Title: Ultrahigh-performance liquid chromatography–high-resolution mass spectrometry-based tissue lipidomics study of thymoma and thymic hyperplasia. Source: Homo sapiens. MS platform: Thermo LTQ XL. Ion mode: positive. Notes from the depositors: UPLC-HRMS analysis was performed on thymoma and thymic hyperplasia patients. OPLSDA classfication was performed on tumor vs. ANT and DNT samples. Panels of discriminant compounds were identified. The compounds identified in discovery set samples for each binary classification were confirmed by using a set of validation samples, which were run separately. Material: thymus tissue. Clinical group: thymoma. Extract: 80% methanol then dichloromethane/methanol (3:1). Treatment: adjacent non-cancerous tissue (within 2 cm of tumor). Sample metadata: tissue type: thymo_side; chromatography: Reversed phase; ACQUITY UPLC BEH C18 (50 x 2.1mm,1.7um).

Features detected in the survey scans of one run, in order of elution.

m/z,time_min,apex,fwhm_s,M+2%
793.558,6.81,8.0e3,8,-
429.308,6.81,8.0e3,8,-
782.194,6.81,7.4e3,6,-
782.941,6.81,6.3e3,7,-
804.547,6.83,5.0e4,11,12
791.537,6.83,2.3e4,12,-
783.505,6.83,2.2e4,11,-
195.895,6.83,1.1e4,13,-
783.693,6.83,1.1e4,13,-
782.181,6.83,6.3e3,12,-
732.576,6.84,3.0e4,9,-
808.613,6.84,2.9e4,13,-
784.553,6.84,2.6e4,8,-
196.762,6.84,1.9e4,9,-
809.563,6.84,1.9e4,7,-
733.537,6.84,1.3e4,13,-
273.493,6.84,1.3e4,7,-
733.527,6.84,1.2e4,13,-
820.521,6.84,1.0e4,11,-
794.605,6.84,9.4e3,10,-
732.498,6.84,8.9e3,16,-
783.703,6.84,8.9e3,9,-
782.896,6.84,8.5e3,10,-
782.798,6.84,8.1e3,11,-
808.529,6.84,8.1e3,10,-
195.770,6.84,7.6e3,9,-
782.883,6.84,6.9e3,9,-
782.265,6.84,6.8e3,9,-
782.871,6.84,6.7e3,9,-
782.218,6.84,6.4e3,6,-
782.862,6.84,6.1e3,9,-
231.116,6.84,6.1e3,24,-
782.512,6.86,3.5e4,11,21
782.473,6.86,2.8e4,5,-
782.490,6.86,2.8e4,12,-
782.672,6.86,2.5e4,10,-
782.649,6.86,2.5e4,10,21
898.534,6.86,1.6e4,12,-
783.674,6.86,1.4e4,9,-
783.840,6.86,7.1e3,7,-
782.812,6.86,7.0e3,9,-
494.564,6.86,6.5e3,19,-
783.745,6.86,6.3e3,10,-
757.556,6.87,6.2e3,14,-
783.608,6.89,6.0e4,10,-
732.587,6.89,2.3e4,13,-
783.619,6.89,2.1e4,15,-
732.528,6.89,2.1e4,9,-
809.623,6.89,2.0e4,9,-
202.148,6.89,6.7e3,12,-
938.525,6.89,6.2e3,10,-
742.573,6.91,4.0e4,11,14
830.563,6.91,1.5e4,10,-
196.759,6.91,1.2e4,6,-
792.571,6.91,7.9e3,14,-
782.440,6.92,8.4e3,5,-
661.526,6.94,1.0e4,10,-
808.536,6.94,9.5e3,10,-
184.169,6.94,8.3e3,20,-
544.455,6.94,6.4e3,14,-
103.122,6.95,2.1e4,11,-
808.517,6.95,1.3e4,7,-
808.644,6.95,1.0e4,11,-
808.660,6.95,9.8e3,10,-
174.160,6.97,5.8e4,11,-
117.138,6.97,4.0e4,10,-
538.517,6.97,3.9e4,8,-
116.143,6.97,2.7e4,15,-
330.336,6.97,1.7e4,11,-
104.106,6.97,1.4e4,8,-
111.091,6.97,1.4e4,9,-
125.107,6.97,1.3e4,14,-
888.594,6.97,9.5e3,23,-
221.060,6.97,8.0e3,14,-
516.423,6.97,7.3e3,12,-
904.588,6.97,6.4e3,12,-
429.404,6.99,5.4e4,9,-
436.341,6.99,3.0e4,8,-
274.274,6.99,2.3e4,14,-
130.086,6.99,2.2e4,15,-
708.510,6.99,1.5e4,12,-
115.122,6.99,1.4e4,10,-
530.345,6.99,8.9e3,10,-
755.605,6.99,6.5e3,16,-
145.169,7.00,4.5e4,12,-
100.111,7.00,9.7e3,10,-
302.305,7.02,9.0e3,12,-
942.520,7.04,8.8e3,7,-
196.765,7.05,1.1e4,15,-
758.770,7.05,8.9e3,4,-
758.235,7.07,9.1e3,4,-
759.643,7.10,3.9e4,5,-
758.353,7.10,2.6e4,16,-
1158.833,7.10,1.8e4,10,-
875.537,7.10,1.7e4,19,-
758.117,7.10,1.3e4,12,-
777.539,7.10,1.1e4,10,-
198.661,7.10,1.1e4,5,-
759.983,7.10,9.2e3,12,-
761.300,7.10,6.6e3,6,-
